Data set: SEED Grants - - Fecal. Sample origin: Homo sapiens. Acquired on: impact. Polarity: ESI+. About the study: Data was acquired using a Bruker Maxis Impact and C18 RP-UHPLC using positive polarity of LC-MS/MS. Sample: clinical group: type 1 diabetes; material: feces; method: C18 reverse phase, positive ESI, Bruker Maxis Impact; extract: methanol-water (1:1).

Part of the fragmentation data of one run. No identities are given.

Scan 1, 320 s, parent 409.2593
<peak_mz>93.0704 95.0860 107.0862 125.0973 133.1034 135.0809 135.1177 147.1171 149.0968 157.1028 215.1799 269.1354 407.2426 409.2592</peak_mz>
<intensity>17 17 17 14 14 16 21 17 15 17 15 46 240 999</intensity>

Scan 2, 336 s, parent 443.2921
<peak_mz>109.1022 121.1022 125.0952 133.1031 145.1003 147.1163 153.0988 161.1321 235.1078 425.2810 429.2365 441.2367 441.3003 443.2915</peak_mz>
<intensity>28 28 28 39 29 48 55 31 47 34 42 47 44 999</intensity>

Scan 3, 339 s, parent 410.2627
<peak_mz>145.1026 149.1333 199.1496 215.1816 309.2609 310.2639 337.2560 355.2669 356.2708 373.2770 392.2517 392.7540 401.2573 401.7594</peak_mz>
<intensity>294 143 132 202 999 200 262 905 214 213 236 150 238 164</intensity>

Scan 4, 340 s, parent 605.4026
<peak_mz>355.2667 392.2520 400.2500 400.7510 401.2573 401.7596 409.2551 409.7569 410.2615 418.2604 418.7622 426.2581 426.7598 445.2308</peak_mz>
<intensity>254 171 389 186 321 180 999 467 310 520 262 752 432 418</intensity>

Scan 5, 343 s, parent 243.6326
<peak_mz>107.0863 119.0861 121.1039 145.1016 147.1181 159.1178 161.1356 173.1343 201.1252 214.1152 215.0622 223.1192 232.1248 233.0729</peak_mz>
<intensity>335 294 371 286 456 453 371 290 332 419 276 999 441 919</intensity>

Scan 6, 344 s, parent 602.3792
<peak_mz>325.2564 353.2503 371.2622 408.2489 417.2513 417.7531 426.2576 426.7598 427.2221 427.2605 445.2314 446.2364 463.2427 599.3656</peak_mz>
<intensity>122 47 110 99 159 82 999 595 57 158 303 76 58 48</intensity>

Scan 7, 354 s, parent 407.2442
<peak_mz>95.0856 107.0846 133.1033 147.1185 159.1188 161.1336 201.1521 209.0797 247.0889 249.1483 357.2823 405.2290 405.2644 407.2440</peak_mz>
<intensity>65 49 61 76 49 47 81 162 67 66 74 429 179 999</intensity>

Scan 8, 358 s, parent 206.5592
<peak_mz>77.0394 95.0497 105.0350 106.0398 117.0020 160.9922 179.0041 197.0140 198.0195 199.0459 202.0181</peak_mz>
<intensity>163 250 927 71 113 252 608 999 59 53 53</intensity>

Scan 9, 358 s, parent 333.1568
<peak_mz>105.0343 149.0610 150.0645 179.0035 197.0140 215.0252</peak_mz>
<intensity>413 999 127 47 79 121</intensity>

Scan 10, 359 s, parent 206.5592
<peak_mz>77.0393 84.9588 95.0498 105.0349 106.0405 117.0020 160.9929 165.9967 179.0030 180.0091 197.0141 198.0181</peak_mz>
<intensity>158 41 236 933 51 81 283 42 575 44 999 54</intensity>

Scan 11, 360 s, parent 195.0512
<peak_mz>56.9672 77.0396 95.0497 105.0345 107.0502 135.0433 160.9943 179.0034</peak_mz>
<intensity>50 191 311 999 107 85 139 491</intensity>

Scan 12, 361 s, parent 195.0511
<peak_mz>77.0396 95.0494 105.0354 107.0499 117.0026 135.0467 147.9827 160.9940 165.9962 179.0020 184.0045</peak_mz>
<intensity>117 249 999 98 154 110 62 192 54 466 65</intensity>

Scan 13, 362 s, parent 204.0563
<peak_mz>56.9686 77.0397 95.0498 105.0346 106.0375 117.0017 150.9834 160.9935 179.0035 197.0136</peak_mz>
<intensity>68 138 299 999 42 56 45 112 361 712</intensity>

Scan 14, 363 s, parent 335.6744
<peak_mz>105.0342 106.0380 149.0607 150.0642 151.0670 160.9924 179.0029 197.0139 215.0245 231.0928 247.0860 267.0561 285.0654 333.2056</peak_mz>
<intensity>795 155 999 546 63 64 138 257 389 79 105 80 103 115</intensity>

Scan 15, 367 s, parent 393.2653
<peak_mz>131.0860 145.1005 245.0715 247.0899 261.1016 263.0812 309.1805 337.2053 353.2041 355.2198 367.1824 373.2316 391.2507 393.2655</peak_mz>
<intensity>33 37 110 55 51 41 37 31 36 37 55 66 314 999</intensity>

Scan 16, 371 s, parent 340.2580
<peak_mz>93.0693 95.0857 105.0338 123.1163 133.1021 145.1009 163.0764 245.0695 247.0882 333.1742 337.2143 338.1105 338.2417 340.2581</peak_mz>
<intensity>198 127 999 167 143 129 885 322 300 272 133 436 706 772</intensity>

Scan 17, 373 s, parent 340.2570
<peak_mz>93.0697 105.0339 105.0704 107.0863 121.1038 133.1022 151.1137 163.0774 263.0839 333.1760 337.2065 338.1105 338.2420 340.2584</peak_mz>
<intensity>186 706 151 206 186 291 251 682 173 298 163 849 695 999</intensity>

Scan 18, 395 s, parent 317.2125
<peak_mz>81.0704 95.0859 105.0341 149.0612 150.0648 311.1954 317.2122</peak_mz>
<intensity>41 42 530 999 117 80 81</intensity>

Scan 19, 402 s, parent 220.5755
<peak_mz>77.0392 95.0502 105.0347 117.0014 160.9928 179.0038 184.0065 188.1158 197.0150 198.0208 214.9854 215.0245 216.0285 217.0802</peak_mz>
<intensity>81 143 899 81 270 492 55 54 866 78 49 999 64 42</intensity>

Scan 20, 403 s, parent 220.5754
<peak_mz>77.0391 93.0714 95.0501 105.0356 106.0371 117.0018 160.9928 171.1075 179.0037 197.0149 198.0176 215.0252 216.0242 217.0759</peak_mz>
<intensity>96 52 157 693 83 64 180 49 410 705 61 999 72 101</intensity>

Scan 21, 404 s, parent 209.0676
<peak_mz>95.0498 105.0341 150.0649 153.0229 155.0401 171.0336 175.0297 179.0042 185.0515 189.0453 193.0427 197.0139 199.0656 203.0619</peak_mz>
<intensity>270 999 292 238 176 366 246 203 222 343 384 619 265 503</intensity>

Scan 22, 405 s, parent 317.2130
<peak_mz>81.0706 105.0345 128.9863 149.0611 150.0659 317.2130</peak_mz>
<intensity>67 369 42 999 123 592</intensity>

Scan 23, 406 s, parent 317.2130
<peak_mz>105.0343 146.9975 149.0612 150.0656 317.2126</peak_mz>
<intensity>556 46 999 70 616</intensity>

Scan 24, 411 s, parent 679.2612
<peak_mz>337.1091 337.2103 338.1116 365.1402 366.1440 367.1445 677.4526</peak_mz>
<intensity>362 58 81 999 264 42 317</intensity>

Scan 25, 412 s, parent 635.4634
<peak_mz>319.1995 320.2012 337.1089 337.2095 338.1120 338.2126 355.2206 356.2255 373.2316 633.4249</peak_mz>
<intensity>163 41 132 999 55 220 448 85 95 188</intensity>

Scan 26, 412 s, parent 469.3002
<peak_mz>89.0609 98.9849 133.0871 155.0118 156.0158 173.0221 229.0534 337.2078 421.2749 467.3069 467.3317 469.3069</peak_mz>
<intensity>49 397 41 999 54 88 68 43 66 86 85 166</intensity>

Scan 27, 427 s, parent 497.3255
<peak_mz>89.0597 98.9844 133.0856 155.0116 173.0230 229.0510 241.2186 335.1924 339.2234 357.2359 494.3152 494.8198 495.3224 497.3250</peak_mz>
<intensity>24 106 30 330 36 20 33 21 26 31 118 78 60 999</intensity>

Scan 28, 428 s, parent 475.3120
<peak_mz>472.3035 472.8033 473.3499 475.3114</peak_mz>
<intensity>142 98 999 694</intensity>

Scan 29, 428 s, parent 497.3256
<peak_mz>89.0607 98.9845 133.0861 155.0112 173.0223 177.1131 241.2189 335.1919 339.2229 357.2356 494.3166 494.8170 495.3195 497.3258</peak_mz>
<intensity>23 61 32 179 18 16 23 18 31 20 101 67 46 999</intensity>

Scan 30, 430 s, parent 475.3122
<peak_mz>133.0872 472.3043 472.8066 473.3500 475.3119</peak_mz>
<intensity>32 177 113 673 999</intensity>

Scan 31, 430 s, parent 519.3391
<peak_mz>89.0608 133.0869 177.1151 251.0310 516.3317 516.8319 517.3766 519.3394</peak_mz>
<intensity>27 25 18 17 81 57 416 999</intensity>

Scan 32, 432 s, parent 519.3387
<peak_mz>89.0600 133.0870 144.0790 176.9940 177.1145 196.1139 333.1923 335.1931 371.2146 372.2469 516.3306 516.8339 517.3770 519.3397</peak_mz>
<intensity>18 27 16 17 18 15 13 18 12 14 89 55 274 999</intensity>

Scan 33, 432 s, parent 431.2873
<peak_mz>113.0602 161.1342 201.1659 253.1976 254.2011 271.2083 272.2126 355.2675 413.3101 414.3123 428.2771 428.7784 429.3241 431.2860</peak_mz>
<intensity>52 151 44 285 63 999 195 55 141 46 160 147 385 329</intensity>

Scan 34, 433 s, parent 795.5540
<peak_mz>793.5380 795.5538</peak_mz>
<intensity>8 999</intensity>

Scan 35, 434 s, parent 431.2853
<peak_mz>133.0860 207.0559 233.0742 251.0817 252.1694 253.1954 271.2083 277.0984 321.1226 406.2647 428.2775 428.7784 429.3240 431.2841</peak_mz>
<intensity>57 57 53 94 59 55 137 86 49 63 485 491 999 739</intensity>

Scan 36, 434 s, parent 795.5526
<peak_mz>795.5538</peak_mz>
<intensity>999</intensity>

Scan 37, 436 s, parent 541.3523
<peak_mz>89.0596 133.0869 144.0789 177.1129 289.1620 333.1935 377.2165 538.2626 538.3442 538.8458 539.2593 539.3489 539.8469 541.3525</peak_mz>
<intensity>14 29 13 20 10 8 7 19 86 52 7 28 10 999</intensity>

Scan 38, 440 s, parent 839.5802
<peak_mz>133.0867 839.5805</peak_mz>
<intensity>6 999</intensity>

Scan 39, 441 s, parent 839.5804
<peak_mz>133.0865 839.5802</peak_mz>
<intensity>6 999</intensity>

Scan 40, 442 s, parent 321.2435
<peak_mz>161.0664 163.0302 181.0408 183.0761 187.0654 205.0796 207.0556 217.1138 233.0734 235.1235 251.0797 318.7118 319.2172 321.2454</peak_mz>
<intensity>93 82 105 84 79 83 147 80 190 77 129 553 91 999</intensity>

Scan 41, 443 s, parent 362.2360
<peak_mz>161.0670 163.0300 183.0785 207.0544 227.1049 233.0725 249.1207 251.0831 271.1359 277.0985 321.1240 340.2246 340.7250 362.2365</peak_mz>
<intensity>79 77 55 166 51 126 49 268 51 176 69 185 48 999</intensity>

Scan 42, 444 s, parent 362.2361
<peak_mz>163.0298 181.0392 183.0795 189.0456 207.0561 225.0657 233.0717 249.1215 251.0818 277.0983 321.1248 340.2232 340.7244 362.2361</peak_mz>
<intensity>59 69 58 46 138 50 142 53 229 138 97 99 80 999</intensity>

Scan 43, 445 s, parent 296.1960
<peak_mz>139.0521 145.0169 161.0668 163.0289 181.0402 183.0801 189.0446 205.0934 207.0561 225.0634 233.0724 251.0828 277.0985 296.1961</peak_mz>
<intensity>112 104 383 265 197 315 211 238 663 153 399 679 353 999</intensity>

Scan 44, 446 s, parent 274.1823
<peak_mz>137.0129 139.0525 145.0175 161.0661 163.0304 181.0394 183.0781 189.0457 207.0561 210.9702 225.0658 233.0733 251.0811 274.1829</peak_mz>
<intensity>186 217 267 624 685 472 386 214 940 230 191 550 819 999</intensity>

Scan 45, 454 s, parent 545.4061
<peak_mz>487.3656 503.3294 543.3901 545.4060</peak_mz>
<intensity>16 8 23 999</intensity>

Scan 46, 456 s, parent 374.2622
<peak_mz>81.0707 89.0623 131.0028 133.0874 149.0137 149.0613 167.0248 197.1187 319.1974 335.1951 337.2090 338.2126 341.2016 355.2192</peak_mz>
<intensity>94 90 248 74 376 74 191 97 197 81 999 266 71 198</intensity>

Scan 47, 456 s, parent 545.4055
<peak_mz>337.1057 487.3646 488.3653 503.3329 543.3443 543.3892 545.4059</peak_mz>
<intensity>12 9 5 8 13 27 999</intensity>

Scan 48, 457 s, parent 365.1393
<peak_mz>317.1822 318.1842 335.1922 336.1964 353.2033 365.1408</peak_mz>
<intensity>678 144 999 173 59 391</intensity>

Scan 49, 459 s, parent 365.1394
<peak_mz>317.1813 318.1851 335.1931 336.1948 337.1957 353.2088 365.1391</peak_mz>
<intensity>697 141 999 163 56 42 685</intensity>

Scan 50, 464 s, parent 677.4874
<peak_mz>337.1077 338.1093 365.1397 366.1426 674.4479 675.4485 677.4879</peak_mz>
<intensity>70 13 136 28 6 17 999</intensity>

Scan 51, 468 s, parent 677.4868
<peak_mz>337.1074 338.1091 365.1392 366.1412 674.4842 675.4614 677.4881</peak_mz>
<intensity>78 12 150 34 7 19 999</intensity>

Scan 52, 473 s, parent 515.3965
<peak_mz>109.1003 233.0763 234.0833 251.0341 363.1758 512.3541 513.3617 515.3949</peak_mz>
<intensity>8 19 8 8 9 18 104 999</intensity>

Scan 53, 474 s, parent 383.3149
<peak_mz>245.0714 381.2281 383.3153</peak_mz>
<intensity>48 42 999</intensity>

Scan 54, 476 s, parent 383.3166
<peak_mz>83.0853 381.2910 383.3166</peak_mz>
<intensity>50 50 999</intensity>

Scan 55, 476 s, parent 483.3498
<peak_mz>109.1007 137.0966 357.2396 467.3188 480.2980 480.3502 481.3600 483.3507</peak_mz>
<intensity>48 47 50 86 63 57 375 999</intensity>

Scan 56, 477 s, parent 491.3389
<peak_mz>133.0872 147.1185 211.0956 212.1000 307.1106 363.1769 439.1982 449.3047 450.3110 471.3472 488.3642 489.3239 489.3578 491.3353</peak_mz>
<intensity>80 80 804 112 106 134 75 999 175 126 193 360 274 449</intensity>

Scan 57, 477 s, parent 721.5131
<peak_mz>308.2965 337.1104 365.1393 402.2675 411.3692 519.2670 718.4732 719.4635 721.5141</peak_mz>
<intensity>18 13 21 7 7 7 20 56 999</intensity>

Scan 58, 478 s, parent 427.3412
<peak_mz>107.0859 109.1031 133.1031 137.1321 145.1037 149.1292 151.0770 155.1064 325.2539 340.2782 353.2953 381.3210 425.3090 427.3416</peak_mz>
<intensity>30 31 36 32 46 29 40 52 34 57 28 116 243 999</intensity>

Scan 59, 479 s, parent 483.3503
<peak_mz>95.0862 163.1503 355.2087 480.2714 480.3299 481.3628 483.3481</peak_mz>
<intensity>60 46 42 39 93 288 999</intensity>

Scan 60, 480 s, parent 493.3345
<peak_mz>95.0867 107.0858 133.0851 211.0980 307.1075 337.2079 439.1958 449.3079 450.3089 451.3131 490.3322 491.3389 491.4161 493.3358</peak_mz>
<intensity>24 20 22 39 32 27 30 193 94 22 20 329 25 999</intensity>

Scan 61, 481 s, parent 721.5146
<peak_mz>267.1617 337.1065 337.2113 365.1355 366.1370 405.2981 717.5106 718.4489 719.4540 721.5151</peak_mz>
<intensity>14 29 11 19 9 11 11 42 97 999</intensity>

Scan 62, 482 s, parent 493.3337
<peak_mz>97.1021 107.0874 211.0954 307.1150 363.1735 441.2130 449.3090 450.3103 451.3148 467.3167 468.3161 490.3744 491.3387 493.3337</peak_mz>
<intensity>7 8 8 11 13 10 168 91 17 27 23 7 135 999</intensity>

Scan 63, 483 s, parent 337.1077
<peak_mz>131.0012 167.0215 267.1550 319.2002 335.1866 337.1069</peak_mz>
<intensity>28 19 18 51 86 999</intensity>

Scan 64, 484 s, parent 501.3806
<peak_mz>339.2265 483.3445 498.3390 499.3456 501.3806</peak_mz>
<intensity>7 6 7 117 999</intensity>

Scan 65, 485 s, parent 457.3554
<peak_mz>121.1019 133.1013 135.1174 165.0920 173.1339 337.2101 419.3332 421.3512 422.3501 437.3459 439.3575 440.3607 455.3554 457.3544</peak_mz>
<intensity>11 8 9 17 9 15 8 44 17 20 12 8 111 999</intensity>

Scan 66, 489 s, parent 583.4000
<peak_mz>145.0879 176.9950 247.0377 265.0435 267.1573 317.1731 443.2521 519.2563 558.0281 580.3887 580.4313 581.4058 583.4002</peak_mz>
<intensity>37 33 22 30 45 25 48 23 18 36 39 100 999</intensity>

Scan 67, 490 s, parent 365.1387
<peak_mz>90.9760 105.0333 243.0982 319.1974 337.2069 338.2096 339.2137 365.1393</peak_mz>
<intensity>36 50 47 120 323 48 32 999</intensity>

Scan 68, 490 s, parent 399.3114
<peak_mz>337.2096 397.2655 397.2964 399.3103</peak_mz>
<intensity>53 67 102 999</intensity>

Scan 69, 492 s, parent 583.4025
<peak_mz>145.0855 176.9919 180.9931 262.9972 264.0019 267.1620 321.0683 337.1102 443.2538 535.3000 558.0214 580.4236 581.3939 583.4011</peak_mz>
<intensity>78 88 112 131 55 76 67 96 126 49 64 44 211 999</intensity>

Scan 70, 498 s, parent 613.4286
<peak_mz>279.2307 317.1750 319.2284 337.1008 595.4318 597.4567 609.9221 610.4224 611.3361 611.4158 611.8113 613.4326</peak_mz>
<intensity>38 42 37 23 23 24 47 85 29 128 21 999</intensity>

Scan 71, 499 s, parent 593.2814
<peak_mz>279.2337 337.1072 411.3705 460.2292 533.2627 553.3580 590.3878 590.4430 591.3950 593.2824</peak_mz>
<intensity>66 65 58 54 157 52 126 101 454 999</intensity>

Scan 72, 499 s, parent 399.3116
<peak_mz>137.0602 163.0784 177.0914 397.2885 399.3093</peak_mz>
<intensity>522 46 127 72 999</intensity>

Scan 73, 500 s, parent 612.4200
<peak_mz>269.0204 277.2139 317.1737 447.2243 609.3250 609.4174 609.9155 610.3668 610.4236 610.4611 612.4202</peak_mz>
<intensity>23 15 21 18 46 136 40 27 44 43 999</intensity>

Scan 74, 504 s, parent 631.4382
<peak_mz>226.9535 313.2070 319.2296 331.2162 333.1658 333.2045 335.2245 359.2134 611.4243 615.4722 628.4171 628.9147 629.4448</peak_mz>
<intensity>68 101 189 128 153 69 106 77 72 71 503 266 999</intensity>

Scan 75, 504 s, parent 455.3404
<peak_mz>81.0705 131.0867 191.1816 255.2104 437.3484 452.3292 452.3829 453.3324 455.3384</peak_mz>
<intensity>47 46 49 81 63 270 53 225 999</intensity>

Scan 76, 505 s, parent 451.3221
<peak_mz>109.1016 331.2149 433.3170 449.2478 449.3001 451.3213</peak_mz>
<intensity>55 63 53 51 150 999</intensity>

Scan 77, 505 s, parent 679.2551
<peak_mz>337.1072 338.1095 365.1399 366.1436 676.4319 677.4485</peak_mz>
<intensity>495 76 999 253 44 100</intensity>

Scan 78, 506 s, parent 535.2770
<peak_mz>434.2487 435.2610 447.2177 448.2308 491.3208 493.3326 494.3384 506.2361 507.2801 508.2846 532.3505 532.3993 533.3838 535.2747</peak_mz>
<intensity>16 44 51 20 17 77 20 14 90 41 30 20 145 999</intensity>

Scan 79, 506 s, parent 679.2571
<peak_mz>337.1069 338.1077 365.1382 366.1438 676.4478 677.4515</peak_mz>
<intensity>579 97 999 213 40 89</intensity>

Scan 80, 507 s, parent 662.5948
<peak_mz>333.2110 337.1071 494.2736 659.3831 659.4586 660.4331 660.5757 662.5935</peak_mz>
<intensity>36 103 44 30 185 118 79 999</intensity>

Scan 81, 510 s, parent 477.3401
<peak_mz>121.1032 195.1005 251.0477 307.1136 363.1713 463.3185 474.3238 475.3289 477.3401</peak_mz>
<intensity>45 54 78 98 71 53 96 264 999</intensity>

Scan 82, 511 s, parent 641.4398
<peak_mz>109.0985 305.1583 337.1067 339.2236 637.9123 638.4157 638.5085 638.9352 639.4474 641.4413</peak_mz>
<intensity>27 131 61 29 25 140 40 36 281 999</intensity>

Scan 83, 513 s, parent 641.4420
<peak_mz>157.0977 305.1586 337.1055 345.2126 637.9271 638.4202 638.4630 638.5328 638.9167 639.3528 639.4280 639.5521 639.9167 641.4413</peak_mz>
<intensity>15 52 34 15 16 43 36 18 18 15 119 21 21 999</intensity>

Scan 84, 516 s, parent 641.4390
<peak_mz>117.0941 303.1429 305.1605 389.2557 505.3352 563.3864 638.4189 638.5408 639.4130 641.4405</peak_mz>
<intensity>12 12 38 8 14 8 32 12 27 999</intensity>

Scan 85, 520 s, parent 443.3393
<peak_mz>441.2932 441.3298 443.3380</peak_mz>
<intensity>50 57 999</intensity>

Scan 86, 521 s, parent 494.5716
<peak_mz>133.1010 242.2875 360.8546 477.3372 492.4555 494.5710</peak_mz>
<intensity>26 22 26 35 77 999</intensity>

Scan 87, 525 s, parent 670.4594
<peak_mz>667.4678 667.5133 667.9356 668.4603 668.5143 670.4633</peak_mz>
<intensity>54 70 15 35 26 999</intensity>

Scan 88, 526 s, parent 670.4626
<peak_mz>475.3163 563.3861 645.4107 666.9416 667.4578 667.5159 668.3816 668.4282 668.4692 668.5167 670.4656</peak_mz>
<intensity>11 15 14 12 57 64 12 18 27 32 999</intensity>

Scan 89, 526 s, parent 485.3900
<peak_mz>470.3776 483.3483 485.3866</peak_mz>
<intensity>40 73 999</intensity>

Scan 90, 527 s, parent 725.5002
<peak_mz>87.0440 365.1292 414.3094 438.2910 706.1510 706.4882 706.8320 722.4797 722.6055 722.9841 723.4751 723.8010 725.5076</peak_mz>
<intensity>49 63 52 70 47 48 74 178 56 113 320 62 999</intensity>

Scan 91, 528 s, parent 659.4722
<peak_mz>117.0922 305.1581 313.2067 337.1057 371.2412 389.2567 447.2967 505.3468 656.4597 657.3451 657.4388 657.4923</peak_mz>
<intensity>84 317 96 90 106 106 179 118 282 93 305 999</intensity>
